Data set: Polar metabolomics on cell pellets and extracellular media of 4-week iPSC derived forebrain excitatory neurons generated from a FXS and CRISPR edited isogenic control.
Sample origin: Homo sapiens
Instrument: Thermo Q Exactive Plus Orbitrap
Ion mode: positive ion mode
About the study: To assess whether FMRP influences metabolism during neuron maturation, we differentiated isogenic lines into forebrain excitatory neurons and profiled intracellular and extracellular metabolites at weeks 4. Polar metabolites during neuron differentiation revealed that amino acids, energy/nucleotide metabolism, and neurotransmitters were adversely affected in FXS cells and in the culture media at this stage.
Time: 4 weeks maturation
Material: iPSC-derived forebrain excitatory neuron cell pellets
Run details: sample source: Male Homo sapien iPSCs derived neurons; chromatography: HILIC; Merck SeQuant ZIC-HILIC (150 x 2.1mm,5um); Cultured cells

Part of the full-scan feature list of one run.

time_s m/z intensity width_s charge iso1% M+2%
289 190.086 4.1e6 17 - - -
289 131.049 3.5e6 16 1 13 -
289 171.149 3.2e6 17 - - -
289 207.113 3.1e6 16 1 14 -
289 120.078 1.9e6 7 - - -
289 120.086 1.9e6 16 - - -
289 167.084 1.7e6 16 - - -
289 213.099 1.3e6 30 1 13 -
290 137.046 4.7e6 7 - - -
290 166.080 2.6e6 16 - - -
291 118.066 8.3e6 10 1 11 7
291 112.051 3.0e6 7 - - -
291 159.028 1.6e6 11 - - -
291 120.085 1.4e6 17 - - -
293 132.102 1.7e6 6 - - -
299 88.076 6.0e6 17 1 6 -
299 112.051 3.5e6 11 1 5 13
299 404.185 1.5e6 14 1 22 -
299 98.072 1.3e6 61 - - -
300 113.108 1.9e6 10 - - -
300 139.098 1.5e6 14 - - -
307 72.081 1.9e6 7 - - -
311 199.085 3.8e6 31 - - -
313 152.082 4.7e6 31 - - -
313 72.081 1.9e6 14 - - -
314 156.077 7.5e6 20 - - -
314 93.045 1.1e6 33 - - -
316 284.164 6.5e6 35 1 11 -
316 124.087 3.7e6 31 - - -
316 104.107 3.3e6 16 - - -
316 198.078 2.8e6 18 1 7 -
316 111.092 2.0e6 43 - - -
316 95.061 1.7e6 37 - - -
316 112.087 1.3e6 41 - - -
317 86.097 3.3e7 8 - - -
317 436.186 1.4e7 28 1 17 4
317 168.077 2.6e6 30 - - -
317 83.061 2.3e6 23 - - -
317 113.108 2.2e6 20 1 8 -
320 198.088 4.0e8 33 1 9 1
